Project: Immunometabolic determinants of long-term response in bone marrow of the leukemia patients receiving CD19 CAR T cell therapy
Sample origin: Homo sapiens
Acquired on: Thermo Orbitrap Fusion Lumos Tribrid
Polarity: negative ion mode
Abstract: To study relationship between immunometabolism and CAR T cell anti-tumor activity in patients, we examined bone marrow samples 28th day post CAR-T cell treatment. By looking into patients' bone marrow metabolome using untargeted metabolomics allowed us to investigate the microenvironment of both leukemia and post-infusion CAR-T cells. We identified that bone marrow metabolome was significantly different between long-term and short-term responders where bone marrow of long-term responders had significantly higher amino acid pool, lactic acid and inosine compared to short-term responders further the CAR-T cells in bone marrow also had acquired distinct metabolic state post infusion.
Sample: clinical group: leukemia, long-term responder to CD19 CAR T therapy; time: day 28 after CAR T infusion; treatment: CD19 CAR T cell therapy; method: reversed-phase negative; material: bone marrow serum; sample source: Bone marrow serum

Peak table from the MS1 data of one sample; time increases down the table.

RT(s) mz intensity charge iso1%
811 265.8508 1.8e5 - -
812 420.8415 4.3e5 - -
812 187.8611 3.6e5 - -
812 305.8608 3.5e5 - -
812 189.8581 2.7e5 - -
812 356.8305 2.4e5 - -
813 424.1146 5.1e5 - -
813 469.7815 2.9e5 - -
813 434.1433 2.8e5 - -
813 118.9268 2.7e5 - -
813 221.8425 2.7e5 - -
813 237.9304 2.1e5 - -
813 344.8666 2.1e5 - -
813 274.8587 2.1e5 - -
813 426.1117 1.7e5 - -
813 236.9291 5.4e5 - -
813 303.9136 2.1e5 - -
813 466.7946 1.9e5 - -
814 170.8333 1.7e5 - -
814 197.9025 2.8e5 - -
814 342.8249 1.9e5 - -
814 223.9019 1.7e5 - -
814 146.9659 1.6e5 - -
815 217.8655 1.2e6 - -
815 135.9020 7.1e5 - -
815 252.9163 4.2e5 - -
815 137.8990 2.6e5 - -
815 199.8984 2.3e5 - -
815 494.7899 2.0e5 - -
816 242.8874 2.5e5 - -
816 122.8941 2.1e5 - -
816 219.8626 1.8e5 - -
816 414.0858 7.8e5 1 19
817 130.9365 2.7e5 - -
817 174.9263 1.8e5 - -
818 101.9411 8.1e5 1 9
818 213.9186 2.4e5 - -
818 241.9136 1.8e5 - -
818 420.7896 1.7e5 - -
818 165.8945 3.5e5 - -
819 163.8975 1.0e6 - -
819 121.9046 4.3e5 - -
820 407.7816 5.6e5 - -
820 120.9076 1.7e5 - -
820 358.8413 1.7e5 - -
821 231.8849 2.2e5 - -
821 475.7690 1.6e5 - -
821 294.8308 3.4e5 - -
821 116.9218 2.3e5 - -
822 246.8639 3.0e5 - -
823 290.8538 7.1e5 1 16
823 144.9918 5.8e5 - -
823 174.8640 1.9e5 - -
824 212.9108 5.7e5 - -
827 404.0569 4.6e5 1 21
827 275.8241 2.2e5 - -
827 162.8391 1.1e6 - -
827 125.8732 1.0e6 - -
827 160.8421 9.7e5 - -
827 153.8686 9.0e5 - -
827 157.8631 9.0e5 - -
827 251.8223 7.3e5 - -
827 193.8157 6.7e5 - -
827 127.8702 6.2e5 - -
827 159.8601 5.1e5 - -
827 161.8500 4.4e5 - -
827 163.8470 4.4e5 - -
827 219.8455 4.1e5 - -
827 221.8425 3.2e5 - -
827 177.8449 3.1e5 - -
827 164.8361 3.1e5 - -
827 181.8378 3.1e5 - -
827 174.8872 2.8e5 - -
827 203.8445 2.7e5 - -
827 196.8114 2.5e5 - -
827 214.8326 2.4e5 - -
827 280.8247 2.3e5 - -
827 273.8271 2.0e5 - -
827 368.7500 1.8e5 - -
827 117.9321 1.7e5 - -
827 236.8352 1.7e5 - -
827 265.8509 1.6e5 - -
828 295.7366 1.1e6 1 11
828 241.7935 1.1e6 - -
828 255.8223 8.2e5 - -
828 257.8193 7.6e5 - -
828 243.7905 7.4e5 - -
828 277.7702 6.8e5 1 11
828 155.8657 5.9e5 - -
828 179.8412 4.4e5 - -
828 323.7527 4.1e5 1 24
828 306.7501 3.9e5 1 23
828 259.8162 2.7e5 - -
828 253.8194 2.6e5 - -
828 406.6757 2.6e5 1 33
828 188.9076 2.3e5 - -
828 339.7240 2.2e5 - -
828 281.7641 2.0e5 - -
828 263.7722 1.7e5 - -
828 242.7936 1.7e5 - -
828 301.8051 1.7e5 - -
828 225.7986 1.6e5 - -
828 341.7189 1.2e6 1 23
828 116.9363 2.5e5 - -
828 224.8270 2.0e5 - -
828 222.8300 1.6e5 - -
830 136.8917 1.2e6 - -
830 423.6783 4.6e5 1 37
830 135.8948 4.3e5 - -
830 161.9137 3.9e5 - -
830 133.9236 3.5e5 - -
830 318.8170 2.2e5 - -
830 384.7662 2.1e5 - -
830 338.7611 9.7e5 1 33
830 416.7045 9.5e5 1 43
830 218.8525 8.7e5 - -
830 487.6268 7.3e5 1 45
830 299.7765 6.6e5 1 30
830 361.7764 6.4e5 1 22
830 234.8200 5.7e5 - -
830 257.8566 5.7e5 - -
830 314.7845 5.2e5 1 24
830 259.8559 4.8e5 - -
830 246.8865 4.4e5 - -
830 324.7866 4.2e5 1 29
830 438.6867 4.1e5 1 43
830 257.8466 4.1e5 - -
830 201.8590 4.1e5 - -
830 450.7092 3.4e5 1 26
830 433.7067 3.4e5 1 27
830 333.7814 3.0e5 1 22
830 285.7810 2.7e5 - -
830 113.9264 2.7e5 - -
830 312.8357 2.7e5 - -
830 200.8512 2.7e5 - -
830 385.7065 2.7e5 1 29
830 357.7820 2.6e5 1 31
830 355.7634 2.5e5 - -
830 396.7171 2.3e5 - -
830 296.7919 2.3e5 1 28
830 455.6890 2.3e5 1 38
830 184.9160 2.1e5 - -
830 504.6288 2.1e5 1 39
830 399.7018 2.1e5 - -
830 441.6446 2.1e5 1 40
830 485.6319 2.1e5 1 49
830 414.7099 2.0e5 - -
830 254.8519 1.8e5 - -
830 236.8171 1.7e5 - -
830 383.7071 1.7e5 - -
830 516.6298 1.7e5 - -
830 336.7667 1.7e5 - -
830 533.6320 1.7e5 1 45
831 101.9338 5.4e5 - -
831 145.9237 4.5e5 1 10
831 173.8713 4.2e5 - -
831 225.8614 2.4e5 - -
831 283.7814 2.2e5 - -
831 222.8662 2.0e5 - -
831 235.8519 1.7e5 - -
831 213.8667 1.7e5 - -
831 224.8613 1.2e6 - -
831 142.9290 1.9e5 - -
831 233.8562 1.8e5 - -
831 394.7561 1.7e5 - -
832 212.9108 4.4e5 - -
832 311.8336 4.4e5 - -
832 217.8607 3.6e5 - -
832 198.8622 2.6e5 - -
832 116.9380 1.8e5 - -
833 378.7785 6.4e5 - -
833 376.7834 1.6e5 - -
833 329.8386 4.8e5 1 16
833 446.7663 2.3e5 1 23
834 341.7889 1.7e5 1 22
835 156.9965 4.7e5 - -
836 142.9466 2.7e5 - -
836 416.0828 2.4e5 - -
837 173.9262 1.2e6 - -
837 307.8561 1.0e6 1 7
837 350.8584 2.3e5 - -
837 342.8250 1.7e5 - -
837 213.9186 2.1e5 - -
837 130.9365 1.9e5 - -
839 135.9021 5.5e5 - -
839 420.8415 4.8e5 - -
839 389.8645 2.1e5 - -
839 469.7815 1.9e5 - -
839 336.8587 1.8e5 - -
839 258.9157 1.7e5 - -
840 157.8631 3.2e5 - -
840 303.9137 1.8e5 - -
840 114.9517 5.4e5 - -
840 461.7949 1.7e5 1 23
841 285.9086 4.0e5 - -
841 365.8845 2.5e5 - -
841 375.8435 2.1e5 - -
841 215.8685 1.0e6 - -
841 217.8656 6.9e5 - -
841 414.0858 3.6e5 1 17
841 356.8306 2.9e5 - -
841 498.7842 2.5e5 - -
841 197.9026 2.5e5 - -
841 163.9415 2.2e5 - -
841 257.9136 1.7e5 - -
844 206.9727 1.0e6 - -
844 227.8945 5.2e5 - -
848 137.8991 1.7e5 - -
848 424.1146 2.2e5 - -
850 125.8732 4.4e5 - -
850 127.8703 2.9e5 - -
850 315.8641 8.6e5 - -
859 344.8668 3.3e5 - -
865 115.9208 6.2e5 - -
867 159.8602 1.9e5 - -
868 383.8515 3.3e5 - -
868 199.8050 2.1e5 - -
868 146.9612 1.6e5 - -
868 144.9424 3.5e5 - -
869 158.9786 3.3e5 - -
869 230.9560 2.0e5 - -
869 178.9779 6.6e5 - -
869 229.8743 3.4e5 - -
877 115.9207 3.6e5 1 9
877 196.9572 1.8e5 - -
878 116.9472 2.6e5 - -
879 142.9466 5.3e5 - -
879 171.9412 2.6e5 1 12
879 200.9332 6.8e5 - -
879 154.9466 3.3e5 - -
879 219.8455 3.0e5 - -
886 221.8426 2.1e5 - -
886 352.8746 2.1e5 - -
889 114.9517 9.1e5 - -
889 199.9363 5.8e5 - -
889 202.9133 4.4e5 - -
889 328.8946 2.5e5 - -
889 220.9240 1.6e5 - -
889 168.9462 1.6e5 - -
890 196.9412 9.7e5 - -
890 197.9403 9.0e5 - -
890 188.9077 4.2e5 - -
890 160.8422 2.9e5 - -
890 162.8392 2.7e5 - -
890 257.8193 2.3e5 - -
890 255.8223 2.2e5 - -
890 190.9047 1.7e5 - -
890 162.8935 1.6e5 - -
891 266.9238 1.6e5 - -
892 278.8741 3.4e5 - -
892 334.9115 2.3e5 - -
893 248.9189 6.2e5 - -
893 256.9552 3.2e5 - -
893 222.9197 1.6e5 - -
894 151.0708 6.8e5 - -
894 121.0444 4.0e5 - -
894 152.1169 2.6e5 - -
894 129.0557 2.4e5 - -
